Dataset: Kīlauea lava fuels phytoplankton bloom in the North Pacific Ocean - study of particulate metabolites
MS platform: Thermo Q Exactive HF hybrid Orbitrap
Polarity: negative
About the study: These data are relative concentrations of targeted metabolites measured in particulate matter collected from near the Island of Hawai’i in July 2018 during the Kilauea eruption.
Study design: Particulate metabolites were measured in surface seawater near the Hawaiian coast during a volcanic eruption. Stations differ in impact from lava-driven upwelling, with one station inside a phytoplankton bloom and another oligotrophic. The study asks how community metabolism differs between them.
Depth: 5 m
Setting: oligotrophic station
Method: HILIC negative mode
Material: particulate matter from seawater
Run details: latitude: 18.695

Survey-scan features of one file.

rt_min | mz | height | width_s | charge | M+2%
7.48 | 283.6295 | 1.0e5 | 95 | - | -
7.48 | 239.1132 | 5.9e4 | 6 | - | -
7.50 | 123.9011 | 3.3e5 | 49 | - | -
7.50 | 151.0618 | 2.8e5 | 18 | - | -
7.50 | 178.0715 | 1.8e5 | 16 | - | -
7.50 | 302.0009 | 1.6e5 | 7 | - | -
7.50 | 171.1384 | 9.1e4 | 59 | - | -
7.50 | 140.0707 | 7.2e4 | 12 | - | -
7.52 | 169.0976 | 2.8e5 | 130 | - | -
7.52 | 61.0059 | 9.5e4 | 9 | - | -
7.52 | 161.0449 | 7.7e4 | 9 | - | -
7.53 | 227.7518 | 1.3e5 | 7 | - | -
7.55 | 98.0236 | 8.1e4 | 31 | - | -
7.56 | 61.0168 | 2.5e5 | 8 | - | -
7.56 | 115.0754 | 2.4e5 | 137 | - | -
7.56 | 173.9569 | 2.4e5 | 17 | - | -
7.56 | 115.0390 | 9.3e4 | 8 | - | -
7.58 | 77.9684 | 2.0e5 | 69 | - | -
7.58 | 148.1124 | 7.3e4 | 27 | - | -
7.59 | 60.9474 | 2.7e5 | 7 | - | -
7.59 | 61.0359 | 2.4e5 | 8 | - | -
7.59 | 192.9109 | 1.3e5 | 43 | - | -
7.59 | 428.8378 | 8.9e4 | 11 | - | -
7.59 | 265.1482 | 6.3e4 | 6 | - | -
7.61 | 212.1325 | 6.4e4 | 11 | - | -
7.62 | 348.8700 | 1.2e5 | 18 | - | -
7.62 | 212.8719 | 9.9e4 | 40 | - | -
7.64 | 211.2822 | 8.1e4 | 10 | - | -
7.64 | 127.8964 | 5.9e4 | 8 | - | -
7.65 | 61.0273 | 2.0e5 | 4 | - | -
7.65 | 235.9537 | 1.6e5 | 29 | - | -
7.65 | 154.0865 | 1.0e5 | 33 | - | -
7.65 | 140.0708 | 7.9e4 | 8 | - | -
7.67 | 195.9054 | 3.4e5 | 42 | - | -
7.67 | 109.0049 | 2.4e5 | 10 | - | -
7.67 | 311.1691 | 8.7e4 | 9 | - | -
7.69 | 99.9247 | 1.8e5 | 174 | - | -
7.69 | 117.0183 | 6.5e4 | 5 | - | -
7.70 | 268.0715 | 2.0e5 | 56 | - | -
7.72 | 560.8762 | 3.3e5 | 6 | - | -
7.72 | 82.9530 | 2.3e5 | 5 | - | -
7.72 | 72.9919 | 2.1e5 | 14 | - | -
7.72 | 562.8746 | 1.8e5 | 16 | - | -
7.72 | 134.8937 | 1.4e5 | 20 | - | -
7.72 | 84.0079 | 1.1e5 | 57 | - | -
7.72 | 140.9647 | 1.1e5 | 5 | - | -
7.75 | 267.0739 | 2.5e5 | 20 | - | -
7.75 | 155.0012 | 2.0e5 | 8 | - | -
7.75 | 96.9837 | 1.4e5 | 66 | - | -
7.75 | 137.0266 | 6.7e4 | 21 | - | -
7.76 | 105.9349 | 1.3e5 | 52 | - | -
7.78 | 115.0390 | 6.8e4 | 11 | - | -
7.82 | 280.2649 | 6.7e4 | 6 | - | -
7.84 | 272.8836 | 1.9e5 | 40 | - | -
7.84 | 61.0097 | 1.6e5 | 23 | - | -
7.84 | 118.9259 | 1.3e5 | 40 | - | -
7.84 | 298.9570 | 8.7e4 | 19 | - | -
7.86 | 199.1698 | 7.9e4 | 6 | - | -
7.87 | 61.0023 | 1.6e5 | 7 | - | -
7.87 | 203.0824 | 1.0e5 | 19 | - | -
7.89 | 126.9862 | 2.5e5 | 26 | - | -
7.92 | 60.8711 | 2.6e5 | 11 | - | -
7.92 | 102.0549 | 1.7e5 | 70 | - | -
7.92 | 60.9740 | 1.5e5 | 23 | - | -
7.92 | 206.1012 | 1.0e5 | 12 | - | -
7.93 | 61.0271 | 2.2e5 | 52 | - | -
7.95 | 125.8990 | 1.3e5 | 35 | - | -
7.96 | 192.9718 | 8.4e4 | 10 | - | -
7.96 | 174.9403 | 6.5e4 | 8 | - | -
7.98 | 61.0019 | 2.7e5 | 10 | - | -
7.98 | 116.9489 | 1.2e5 | 21 | - | -
8.00 | 117.0184 | 5.4e4 | 6 | - | -
8.01 | 213.0737 | 2.8e5 | 16 | - | -
8.01 | 190.9745 | 1.7e5 | 43 | - | -
8.01 | 140.9646 | 9.1e4 | 31 | - | -
8.03 | 214.0801 | 2.5e5 | 32 | - | -
8.03 | 136.0395 | 1.7e5 | 11 | - | -
8.03 | 61.0036 | 1.5e5 | 6 | - | -
8.04 | 107.0352 | 1.6e5 | 7 | - | -
8.04 | 134.9809 | 1.5e5 | 45 | - | -
8.07 | 95.9750 | 6.3e4 | 15 | - | -
8.09 | 125.8992 | 1.8e5 | 7 | - | -
8.09 | 164.0347 | 1.2e5 | 16 | - | -
8.09 | 196.9031 | 1.1e5 | 17 | - | -
8.10 | 61.0166 | 1.2e5 | 15 | - | -
8.10 | 206.9522 | 1.1e5 | 24 | - | -
8.10 | 152.9703 | 8.7e4 | 30 | - | -
8.12 | 346.8723 | 1.5e5 | 24 | - | -
8.12 | 265.1484 | 7.6e4 | 6 | - | -
8.12 | 129.0911 | 5.4e4 | 11 | - | -
8.13 | 133.9842 | 1.8e5 | 32 | - | -
8.13 | 211.2821 | 5.9e4 | 4 | - | -
8.15 | 348.8700 | 9.1e4 | 27 | - | -
8.16 | 60.8697 | 3.5e5 | 6 | - | -
8.16 | 60.9572 | 1.6e5 | 16 | - | -
8.16 | 345.1308 | 9.1e4 | 12 | - | -
8.18 | 192.9718 | 7.7e4 | 10 | - | -
8.20 | 98.0236 | 5.8e4 | 11 | - | -
8.21 | 61.0012 | 3.4e5 | 6 | - | -
8.21 | 242.0785 | 9.4e4 | 15 | - | -
8.21 | 227.2013 | 8.6e4 | 19 | - | -
8.21 | 136.9570 | 7.7e4 | 22 | - | -
8.23 | 178.0365 | 5.9e4 | 7 | - | -
8.23 | 160.9785 | 5.8e4 | 6 | - | -
8.24 | 256.0863 | 1.4e5 | 16 | - | -
8.24 | 224.0448 | 8.3e4 | 15 | - | -
8.24 | 239.1132 | 6.7e4 | 6 | - | -
8.27 | 61.0094 | 1.2e5 | 23 | - | -
8.27 | 191.9753 | 5.6e4 | 15 | - | -
8.29 | 258.7827 | 9.2e4 | 9 | - | -
8.29 | 130.9828 | 4.9e4 | 5 | - | -
8.30 | 228.0701 | 1.1e5 | 14 | - | -
8.30 | 155.9995 | 1.1e5 | 18 | - | -
8.30 | 154.0866 | 6.8e4 | 12 | - | -
8.30 | 268.7397 | 5.3e4 | 5 | - | -
8.32 | 60.8695 | 3.4e5 | 10 | - | -
8.32 | 107.0352 | 1.3e5 | 8 | - | -
8.33 | 201.9904 | 6.1e4 | 5 | - | -
8.35 | 171.8470 | 2.4e5 | 30 | - | -
8.35 | 332.8599 | 2.3e5 | 27 | - | -
8.35 | 389.6695 | 9.2e4 | 8 | - | -
8.35 | 151.0388 | 5.2e4 | 6 | - | -
8.36 | 330.8620 | 2.3e5 | 27 | - | -
8.38 | 101.0233 | 1.1e5 | 20 | - | -
8.39 | 60.8703 | 2.8e5 | 10 | - | -
8.39 | 119.0339 | 1.0e5 | 22 | - | -
8.39 | 215.1286 | 9.5e4 | 6 | - | -
8.41 | 231.9663 | 2.0e5 | 9 | - | -
8.41 | 171.1384 | 1.1e5 | 26 | - | -
8.42 | 133.0147 | 3.1e5 | 10 | - | -
8.42 | 229.9683 | 2.2e5 | 8 | - | -
8.42 | 160.0972 | 2.0e5 | 14 | - | -
8.42 | 219.8978 | 1.3e5 | 11 | - | -
8.42 | 60.9738 | 1.2e5 | 27 | - | -
8.42 | 60.9785 | 8.7e4 | 10 | - | -
8.44 | 221.8957 | 2.4e5 | 11 | - | -
8.44 | 60.9475 | 2.2e5 | 63 | - | -
8.44 | 92.0495 | 1.7e5 | 50 | - | -
8.44 | 227.7549 | 1.5e5 | 33 | - | -
8.44 | 190.0216 | 1.4e5 | 12 | - | -
8.44 | 256.8791 | 1.4e5 | 45 | - | -
8.44 | 61.0097 | 1.4e5 | 63 | - | -
8.45 | 176.8491 | 2.2e5 | 39 | - | -
8.45 | 255.8820 | 1.7e5 | 18 | - | -
8.45 | 307.6779 | 1.4e5 | 55 | - | -
8.45 | 293.6922 | 1.3e5 | 11 | - | -
8.45 | 218.8960 | 1.1e5 | 12 | - | -
8.45 | 556.7661 | 6.8e4 | 5 | - | -
8.47 | 253.8839 | 1.5e5 | 21 | - | -
8.47 | 223.8937 | 1.2e5 | 18 | - | -
8.48 | 382.6454 | 1.3e5 | 12 | - | -
8.48 | 148.1123 | 7.1e4 | 5 | - | -
8.51 | 84.0080 | 9.3e4 | 6 | - | -
8.51 | 374.8691 | 8.9e4 | 16 | - | -
8.51 | 141.9218 | 7.7e4 | 5 | - | -
8.53 | 299.6855 | 3.1e5 | 53 | - | -
8.53 | 107.0352 | 1.8e5 | 8 | - | -
8.53 | 138.0188 | 1.3e5 | 26 | - | -
8.53 | 196.0646 | 9.0e4 | 9 | - | -
8.54 | 228.0700 | 9.5e4 | 10 | - | -
8.57 | 452.5530 | 1.4e5 | 24 | - | -
8.57 | 124.1209 | 1.2e5 | 25 | - | -
8.57 | 115.0391 | 8.3e4 | 29 | - | -
8.57 | 376.8669 | 7.9e4 | 10 | - | -
8.59 | 80.7286 | 1.5e5 | 17 | - | -
8.59 | 184.0071 | 7.2e4 | 12 | - | -
8.61 | 80.9290 | 1.8e5 | 15 | - | -
8.61 | 101.0597 | 1.5e5 | 30 | - | -
8.61 | 78.9307 | 1.4e5 | 17 | - | -
8.62 | 290.0072 | 2.2e5 | 29 | - | -
8.62 | 292.0051 | 2.1e5 | 28 | - | -
8.64 | 375.6051 | 1.2e5 | 5 | - | -
8.64 | 116.0706 | 8.9e4 | 8 | - | -
8.64 | 218.8960 | 8.4e4 | 6 | - | -
8.64 | 143.9197 | 8.0e4 | 14 | - | -
8.65 | 280.7145 | 2.4e5 | 29 | - | -
8.65 | 78.9047 | 1.8e5 | 31 | - | -
8.67 | 213.0737 | 3.0e5 | 14 | - | -
8.67 | 451.5553 | 8.8e4 | 7 | - | -
8.69 | 83.0239 | 3.0e5 | 16 | - | -
8.69 | 179.8669 | 1.1e5 | 19 | - | -
8.70 | 226.7608 | 3.5e5 | 28 | - | -
8.70 | 449.5582 | 1.5e5 | 21 | - | -
8.72 | 135.9442 | 1.9e5 | 72 | - | -
8.72 | 61.0102 | 1.1e5 | 12 | - | -
8.73 | 278.7165 | 2.6e5 | 29 | - | -
8.73 | 306.6786 | 2.5e5 | 55 | - | -
8.73 | 348.7068 | 1.5e5 | 32 | - | -
8.73 | 175.8710 | 1.1e5 | 7 | - | -
8.75 | 138.9064 | 2.1e5 | 23 | - | -
8.76 | 200.8226 | 2.9e5 | 34 | - | -
8.76 | 155.0012 | 2.2e5 | 11 | - | -
8.76 | 258.8138 | 2.2e5 | 34 | - | -
8.76 | 227.7524 | 1.6e5 | 31 | - | -
8.76 | 382.6455 | 1.3e5 | 16 | - | -
8.76 | 154.9465 | 1.2e5 | 9 | - | -
8.76 | 308.6766 | 9.3e4 | 26 | - | -
8.78 | 61.1144 | 2.8e5 | 5 | - | -
8.78 | 177.8690 | 2.2e5 | 32 | - | -
8.78 | 61.0274 | 1.7e5 | 7 | - | -
